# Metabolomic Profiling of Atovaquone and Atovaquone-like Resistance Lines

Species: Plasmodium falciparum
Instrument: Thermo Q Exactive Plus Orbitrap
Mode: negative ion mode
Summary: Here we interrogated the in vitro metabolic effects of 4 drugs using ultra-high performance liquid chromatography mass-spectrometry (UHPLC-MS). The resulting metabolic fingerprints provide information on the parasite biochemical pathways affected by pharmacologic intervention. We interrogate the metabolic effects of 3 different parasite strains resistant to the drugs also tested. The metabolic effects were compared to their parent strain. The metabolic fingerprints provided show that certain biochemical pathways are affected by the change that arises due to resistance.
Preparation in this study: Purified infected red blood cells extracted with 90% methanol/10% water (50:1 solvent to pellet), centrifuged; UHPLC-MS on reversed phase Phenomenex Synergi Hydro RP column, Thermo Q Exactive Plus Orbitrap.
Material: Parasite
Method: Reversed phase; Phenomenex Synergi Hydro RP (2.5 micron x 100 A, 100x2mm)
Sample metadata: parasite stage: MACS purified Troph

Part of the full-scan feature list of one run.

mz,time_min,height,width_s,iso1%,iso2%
329.172,15.52,1.3e5,6,-,-
299.150,15.52,1.0e5,6,-,-
371.060,15.57,5.0e5,6,19,4
256.228,15.58,6.8e5,9,16,-
540.281,15.58,1.4e5,5,29,-
584.381,15.59,4.4e5,6,35,9
397.168,15.59,4.2e5,10,21,14
484.256,15.59,4.0e5,8,27,-
401.182,15.59,3.5e5,7,19,-
443.229,15.59,2.9e5,6,21,-
471.224,15.59,1.9e5,6,21,-
826.113,15.59,1.7e5,8,23,-
285.255,15.59,1.3e5,15,-,-
554.370,15.59,1.2e5,6,42,-
401.562,15.59,9.7e4,6,34,-
602.266,15.60,5.5e5,6,-,-
595.276,15.60,5.2e5,6,32,8
360.130,15.60,3.4e5,8,21,-
512.323,15.60,2.2e5,7,26,-
323.131,15.60,1.7e5,9,16,30
655.298,15.60,1.2e5,5,36,-
439.159,15.61,3.1e5,8,21,-
395.111,15.61,1.8e5,8,16,-
387.166,15.61,1.4e5,7,21,-
396.171,15.61,1.1e5,10,-,-
344.144,15.61,2.4e5,8,-,-
299.141,15.61,2.0e5,7,20,-
455.229,15.62,3.6e5,7,23,-
469.278,15.63,1.7e5,6,23,-
285.182,15.63,1.0e5,8,-,-
761.358,15.65,1.9e5,7,38,-
514.229,15.67,1.1e5,8,48,-
272.187,15.68,1.3e5,10,14,-
260.187,15.69,2.3e5,17,16,-
339.302,15.70,1.2e5,11,23,-
399.323,15.71,5.5e5,12,25,3
375.279,15.71,1.8e5,9,22,32
385.308,15.71,1.4e5,15,25,-
532.187,15.74,5.2e5,9,54,-
590.927,15.78,1.2e5,131,-,-
499.413,15.79,4.1e5,10,32,4
415.282,15.79,1.8e5,14,24,-
274.166,15.80,5.4e5,16,15,-
390.287,15.80,1.1e5,21,26,-
391.209,15.80,9.6e4,7,20,-
374.255,15.81,2.3e5,9,22,-
402.287,15.81,1.1e5,14,21,-
327.199,15.83,5.9e5,7,18,-
317.092,15.83,1.9e5,11,16,-
326.202,15.83,1.6e5,6,11,66
259.136,15.84,3.2e5,13,13,-
404.266,15.87,1.3e5,13,-,-
265.127,15.88,3.9e5,18,9,-
264.131,15.88,1.9e5,20,8,20
323.109,15.88,1.0e5,13,14,-
389.303,15.88,1.0e5,10,20,-
301.214,15.89,1.2e5,13,16,-
299.234,15.92,1.4e5,24,18,-
517.422,15.94,6.4e5,13,31,5
256.228,15.97,2.5e5,10,16,-
486.691,15.97,1.0e5,10,44,-
417.334,15.98,9.2e4,17,-,-
358.316,15.99,3.2e5,15,10,-
345.276,16.02,3.3e5,17,19,-
393.290,16.02,3.2e5,16,24,31
339.145,16.02,2.4e5,8,20,-
285.255,16.04,2.8e5,15,17,-
446.349,16.04,1.1e5,10,25,-
401.339,16.06,2.5e5,12,25,-
406.281,16.07,2.2e5,9,21,-
392.264,16.07,1.4e5,12,13,-
618.922,16.07,9.8e4,126,-,-
808.120,16.08,1.5e5,21,-,-
359.125,16.09,3.7e5,7,18,-
282.148,16.09,1.1e5,10,13,27
656.303,16.11,1.4e5,9,32,-
355.140,16.12,2.9e5,12,20,-
268.228,16.13,4.0e5,10,18,-
274.203,16.14,1.9e5,12,17,-
763.365,16.17,2.8e5,8,36,8
270.244,16.17,1.6e5,9,19,-
387.287,16.17,1.2e5,10,22,-
658.118,16.17,1.1e5,12,32,-
287.198,16.19,2.9e5,22,17,-
263.153,16.22,9.3e4,14,14,34
259.166,16.24,3.2e5,13,12,-
339.145,16.29,2.4e5,8,20,-
254.140,16.29,1.9e5,9,14,-
914.389,16.30,1.2e5,7,43,14
290.198,16.30,1.1e5,48,-,-
472.303,16.31,1.3e5,6,25,-
429.297,16.31,1.3e5,7,23,-
294.133,16.32,6.1e5,8,14,-
425.267,16.32,5.0e5,6,23,3
317.158,16.32,4.4e5,8,8,26
372.240,16.32,2.5e5,8,22,-
440.314,16.32,1.2e5,8,27,-
371.256,16.32,9.7e4,8,21,-
441.298,16.33,1.7e5,10,25,-
370.119,16.33,1.0e5,8,17,-
310.239,16.37,5.3e5,11,19,-
324.255,16.37,2.0e5,10,23,-
278.176,16.37,1.3e5,10,17,-
326.198,16.39,4.3e5,10,18,-
302.197,16.39,2.1e5,17,-,-
636.199,16.42,1.1e5,8,-,-
260.187,16.50,1.6e5,14,17,-
270.171,16.52,1.2e5,20,17,-
250.181,16.52,1.2e5,9,17,-
355.140,16.53,3.8e5,8,18,-
392.264,16.54,1.6e5,6,16,-
405.283,16.59,5.7e5,21,-,-
445.365,16.59,1.4e5,9,-,-
460.365,16.59,1.0e5,13,28,-
339.145,16.59,1.0e5,17,18,-
368.242,16.59,9.3e4,11,18,-
268.192,16.61,1.2e5,11,18,-
359.292,16.62,6.9e5,11,22,2
284.187,16.62,3.9e5,11,17,-
299.271,16.62,2.0e5,12,-,-
503.388,16.62,1.8e5,9,27,-
601.516,16.63,3.4e5,8,39,8
371.171,16.63,1.2e5,8,-,-
544.433,16.65,1.9e5,8,34,8
258.135,16.66,4.4e5,8,14,-
382.258,16.66,3.6e5,10,20,-
303.192,16.66,2.4e5,10,-,-
373.307,16.67,1.3e5,14,24,-
270.208,16.68,2.4e5,8,18,-
397.307,16.68,1.1e5,13,26,-
515.407,16.69,9.2e4,8,38,-
285.182,16.69,9.1e4,12,15,-
387.287,16.71,2.1e5,9,22,-
342.229,16.71,9.8e4,13,21,-
264.137,16.72,6.5e5,11,14,33
316.213,16.72,4.5e5,11,18,-
430.373,16.72,1.5e5,16,16,-
443.349,16.72,1.1e5,15,27,-
388.271,16.73,3.3e5,10,22,-
499.412,16.74,4.6e5,10,31,5
457.329,16.74,1.7e5,7,25,-
299.006,16.74,1.6e5,76,-,-
252.197,16.74,1.5e5,10,21,-
429.370,16.75,5.4e5,15,-,-
264.197,16.75,5.1e5,10,18,-
332.262,16.82,4.4e5,15,17,-
352.247,16.82,2.7e5,14,20,-
376.269,16.82,1.5e5,12,11,-
330.265,16.82,1.0e5,12,-,-
331.265,16.82,9.4e4,15,-,-
390.248,16.83,1.1e5,8,16,-
258.171,16.87,1.8e5,10,13,-
377.294,16.87,1.2e5,9,23,31
420.287,16.92,1.0e5,7,27,-
425.302,16.93,2.9e5,7,25,-
441.297,16.95,5.5e5,9,25,4
313.120,16.95,9.4e4,7,17,-
294.132,16.96,6.9e5,9,14,-
371.255,16.96,2.5e5,9,24,-
447.248,16.96,1.5e5,6,26,-
318.154,16.97,7.1e5,9,13,3
425.266,16.97,6.3e5,6,24,3
317.157,16.97,3.6e5,9,9,26
372.239,16.97,1.2e5,10,19,-
588.168,16.97,1.0e5,6,36,-
289.213,16.98,1.2e5,17,14,-
767.396,16.98,9.9e4,6,50,-
552.438,16.99,5.5e5,8,34,6
375.031,16.99,1.0e5,8,18,-
435.052,17.00,1.4e5,8,25,-
260.150,17.01,2.0e5,21,12,5
339.302,17.04,3.2e5,13,22,-
385.308,17.04,3.1e5,25,23,-
260.187,17.04,1.4e5,24,15,-
402.297,17.04,1.1e5,11,-,-
341.161,17.04,1.0e5,7,20,-
422.303,17.05,5.8e5,6,24,3
375.279,17.05,5.5e5,11,22,30
276.029,17.06,1.7e5,2,-,-
252.161,17.06,1.7e5,11,18,-
359.255,17.07,5.0e5,18,21,-
368.292,17.07,1.1e5,7,24,26
275.186,17.07,9.4e4,6,19,-
369.276,17.08,1.5e5,8,19,-
419.339,17.08,1.4e5,5,23,-
255.172,17.09,1.6e5,12,15,-
301.213,17.09,1.2e5,14,21,-
261.134,17.10,1.1e5,8,-,-
488.163,17.12,1.6e5,7,24,39
296.187,17.14,4.8e5,8,17,-
530.173,17.14,4.7e5,5,23,37
555.053,17.14,2.0e5,5,21,8
576.288,17.14,1.0e5,6,27,31
357.030,17.15,5.8e5,6,13,33
279.018,17.15,3.6e5,6,11,-
338.022,17.15,1.8e5,7,11,33
629.315,17.15,1.2e5,6,33,39
311.003,17.15,1.2e5,7,11,77
343.260,17.18,2.0e5,9,19,-
314.198,17.19,1.5e5,16,18,-
